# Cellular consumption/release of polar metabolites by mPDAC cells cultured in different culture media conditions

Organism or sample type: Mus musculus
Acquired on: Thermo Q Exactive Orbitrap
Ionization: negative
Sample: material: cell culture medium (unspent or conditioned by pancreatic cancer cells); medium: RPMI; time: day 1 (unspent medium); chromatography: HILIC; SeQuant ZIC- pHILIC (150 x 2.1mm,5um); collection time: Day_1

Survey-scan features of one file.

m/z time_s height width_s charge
638.188 587 6.7e4 31 -
163.051 587 5.0e4 33 -
205.873 587 3.9e4 11 -
74.229 587 3.4e4 13 -
98.940 587 3.1e4 12 -
541.272 587 3.1e4 28 -
104.003 587 2.8e4 9 -
111.009 587 2.7e4 16 -
143.302 587 2.6e4 8 -
318.132 589 1.6e5 9 -
481.167 589 1.1e5 8 -
248.074 589 4.0e4 12 -
469.736 589 3.9e4 28 -
138.009 589 3.6e4 12 -
237.872 589 3.6e4 41 -
125.901 589 3.4e4 31 -
89.206 589 3.1e4 28 -
115.956 589 3.0e4 8 -
93.443 589 2.9e4 7 -
115.920 589 2.8e4 9 -
85.185 589 2.8e4 13 -
137.954 589 2.8e4 11 -
98.801 589 2.3e4 12 -
145.046 590 1.6e5 9 -
132.069 590 1.3e5 13 -
181.040 590 7.2e4 14 -
495.127 590 5.8e4 14 -
865.174 590 5.6e4 21 -
523.371 590 5.5e4 27 -
168.752 590 4.1e4 33 -
555.108 590 3.6e4 9 -
115.927 590 3.2e4 9 -
102.876 590 2.7e4 13 -
138.971 591 9.1e4 107 -
79.958 591 8.5e4 5 -
423.933 591 4.9e4 23 -
74.220 591 3.3e4 14 -
687.964 591 3.0e4 21 -
74.201 591 2.3e4 9 -
80.141 591 2.2e4 8 -
683.180 592 1.4e5 14 -
296.150 592 1.2e5 11 -
85.013 592 9.6e4 76 -
463.116 592 8.6e4 13 -
109.041 592 7.6e4 13 -
159.555 592 7.6e4 8 -
300.081 592 5.2e4 12 -
151.077 592 4.5e4 13 -
201.073 592 4.2e4 15 -
287.174 592 3.9e4 18 -
99.418 592 3.7e4 41 -
312.353 592 3.5e4 24 -
85.250 592 3.3e4 18 -
74.224 592 2.9e4 8 -
271.320 592 2.9e4 35 -
119.947 592 2.6e4 28 -
75.477 592 2.4e4 8 -
85.208 592 2.4e4 20 -
149.076 593 2.0e5 12 -
113.036 593 1.7e5 6 -
115.004 593 9.7e4 9 -
229.046 593 9.0e4 13 -
340.999 593 5.0e4 11 -
385.054 593 5.0e4 19 -
177.042 593 4.9e4 32 -
172.062 593 4.1e4 11 -
195.052 593 3.8e4 16 -
829.244 593 3.8e4 8 -
92.471 593 3.6e4 14 -
105.986 593 3.4e4 21 -
158.589 593 3.3e4 12 -
91.031 593 3.1e4 16 -
98.975 593 2.8e4 13 -
110.025 593 2.8e4 32 -
436.948 593 2.7e4 21 -
115.946 593 2.4e4 14 -
72.391 593 2.1e4 8 -
178.073 594 2.0e5 19 -
126.008 594 1.9e5 7 -
293.101 594 1.6e5 14 -
445.066 594 9.9e4 11 -
309.072 594 8.8e4 21 -
292.137 594 5.7e4 8 -
464.184 594 5.6e4 11 -
289.066 594 4.9e4 14 -
152.084 594 4.4e4 9 -
309.081 594 4.2e4 17 -
85.201 594 4.2e4 33 -
167.255 594 4.2e4 9 -
256.744 594 4.1e4 14 -
142.052 594 3.6e4 25 -
205.875 594 2.9e4 9 -
152.923 594 2.6e4 17 -
86.022 594 2.3e4 19 -
133.802 594 2.2e4 9 -
108.137 594 2.1e4 12 -
159.552 596 8.2e4 15 -
278.099 596 6.4e4 14 -
421.120 596 5.9e4 9 -
121.030 596 5.5e4 12 -
254.028 596 3.1e4 9 -
138.035 596 2.7e4 11 -
411.493 596 2.7e4 14 -
127.007 597 2.2e5 13 -
127.008 597 2.1e5 13 -
79.958 597 1.8e5 13 -
405.033 597 7.7e4 12 -
533.051 597 6.0e4 9 -
119.018 597 4.7e4 11 -
595.067 597 3.7e4 9 -
126.009 598 2.0e5 9 -
394.110 598 9.3e4 9 -
126.015 598 5.9e4 16 -
257.027 598 5.6e4 11 -
95.026 598 4.3e4 14 -
577.016 598 4.1e4 12 -
464.202 598 3.3e4 15 -
138.032 598 3.2e4 12 -
489.028 598 3.0e4 7 -
167.029 598 2.9e4 12 -
85.202 598 2.7e4 12 -
209.125 598 2.7e4 12 -
137.025 598 2.6e4 27 -
112.132 598 2.6e4 5 -
98.970 598 2.5e4 9 -
115.475 598 2.4e4 5 -
114.020 599 2.2e5 12 -
127.017 599 2.0e5 8 -
313.097 599 9.5e4 18 -
126.998 599 8.4e4 13 -
127.026 599 7.2e4 14 -
315.125 599 5.7e4 14 -
94.991 599 5.0e4 12 -
279.009 599 4.6e4 14 -
127.024 599 4.4e4 8 -
128.004 599 4.0e4 9 -
431.050 599 3.8e4 9 -
210.995 599 3.4e4 18 -
276.010 599 3.3e4 6 -
449.101 599 2.5e4 13 -
154.088 599 2.1e4 9 -
98.827 599 1.8e4 11 -
308.080 600 1.4e5 19 -
277.117 600 1.2e5 11 -
427.015 600 9.1e4 13 -
127.019 600 6.6e4 14 -
411.051 600 4.9e4 12 -
117.050 600 3.3e4 9 -
224.308 600 2.5e4 8 -
106.492 600 2.2e4 11 -
271.413 600 2.2e4 7 -
166.976 600 2.1e4 6 -
83.114 600 2.1e4 5 -
115.986 600 2.0e4 8 -
215.094 600 1.9e4 17 -
188.482 600 1.9e4 8 -
206.230 600 1.9e4 7 -
259.066 601 1.2e5 11 -
132.044 601 7.5e4 13 -
263.102 601 5.0e4 6 -
180.118 601 4.4e4 9 -
90.019 601 2.5e4 26 -
167.025 601 2.2e4 13 -
281.048 603 1.0e5 13 -
167.005 603 7.8e4 19 -
112.041 603 4.5e4 51 -
176.058 603 4.3e4 14 -
98.025 603 4.2e4 35 -
175.062 603 3.5e4 26 -
141.019 603 3.0e4 19 -
340.984 603 2.8e4 8 -
116.026 603 2.7e4 24 -
127.002 603 2.0e4 9 -
185.219 603 1.9e4 7 -
159.031 604 7.0e4 61 -
469.130 604 4.9e4 7 -
317.132 604 4.7e4 17 -
195.090 604 3.9e4 8 -
248.074 604 3.3e4 12 -
306.073 604 3.2e4 14 -
307.010 604 3.2e4 19 -
123.990 604 2.9e4 15 -
317.047 604 2.9e4 11 -
275.120 604 2.6e4 14 -
97.583 604 1.8e4 5 -
197.086 605 5.1e4 12 -
424.086 605 4.5e4 7 -
166.063 605 4.0e4 18 -
309.027 605 3.5e4 10 -
105.003 605 3.4e4 31 -
866.362 605 3.2e4 12 -
159.609 605 2.4e4 11 -
136.864 605 2.4e4 12 -
375.146 605 2.1e4 9 -
350.358 605 2.1e4 15 -
217.038 605 1.8e4 13 -
82.030 606 1.7e5 43 -
301.978 606 1.3e5 17 -
153.029 606 6.9e4 17 -
150.088 606 6.6e4 12 -
